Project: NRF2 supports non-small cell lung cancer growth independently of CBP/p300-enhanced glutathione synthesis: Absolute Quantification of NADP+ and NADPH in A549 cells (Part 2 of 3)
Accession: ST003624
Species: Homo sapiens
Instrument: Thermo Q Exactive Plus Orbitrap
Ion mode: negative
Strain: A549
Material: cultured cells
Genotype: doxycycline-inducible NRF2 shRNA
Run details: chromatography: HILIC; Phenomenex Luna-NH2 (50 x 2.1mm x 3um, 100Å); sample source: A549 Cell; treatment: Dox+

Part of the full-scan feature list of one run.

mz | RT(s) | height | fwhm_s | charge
135.971 | 120 | 7.7e5 | 3 | -
65.015 | 121 | 1.5e6 | 8 | -
128.036 | 121 | 1.5e5 | 4 | -
61.021 | 121 | 8.0e4 | 2 | -
202.030 | 121 | 7.5e4 | 5 | -
271.105 | 122 | 7.8e4 | 8 | -
141.012 | 122 | 4.3e5 | 15 | -
289.116 | 123 | 2.3e5 | 7 | 1
128.036 | 123 | 1.8e5 | 2 | -
135.971 | 123 | 7.6e5 | 8 | -
387.118 | 123 | 1.5e5 | 3 | -
143.046 | 123 | 1.2e5 | 4 | -
202.027 | 124 | 3.2e5 | 34 | -
61.021 | 124 | 9.1e4 | 3 | -
133.051 | 124 | 7.2e4 | 38 | -
94.981 | 124 | 1.1e6 | 16 | -
84.951 | 124 | 9.8e5 | 3 | -
435.276 | 124 | 7.6e4 | 6 | -
155.002 | 125 | 2.7e5 | 2 | -
422.051 | 125 | 2.4e5 | 6 | -
285.101 | 125 | 2.3e5 | 75 | 1
511.125 | 125 | 1.7e5 | 7 | 1
504.055 | 125 | 1.5e5 | 6 | -
482.073 | 125 | 1.0e5 | 4 | -
280.974 | 125 | 8.8e4 | 3 | -
401.073 | 125 | 7.0e4 | 5 | -
195.051 | 125 | 2.5e5 | 17 | -
225.065 | 125 | 1.9e5 | 5 | -
498.038 | 125 | 9.5e4 | 6 | -
184.010 | 125 | 8.0e4 | 20 | -
324.083 | 126 | 7.2e5 | 6 | 1
400.069 | 126 | 4.3e5 | 6 | -
76.970 | 126 | 4.0e5 | 5 | -
112.986 | 126 | 3.1e5 | 57 | -
155.002 | 126 | 2.5e5 | 4 | -
122.986 | 126 | 2.4e5 | 6 | -
489.144 | 126 | 2.0e5 | 6 | -
497.313 | 126 | 1.8e5 | 48 | -
244.084 | 126 | 1.6e5 | 6 | -
310.067 | 126 | 1.2e5 | 6 | -
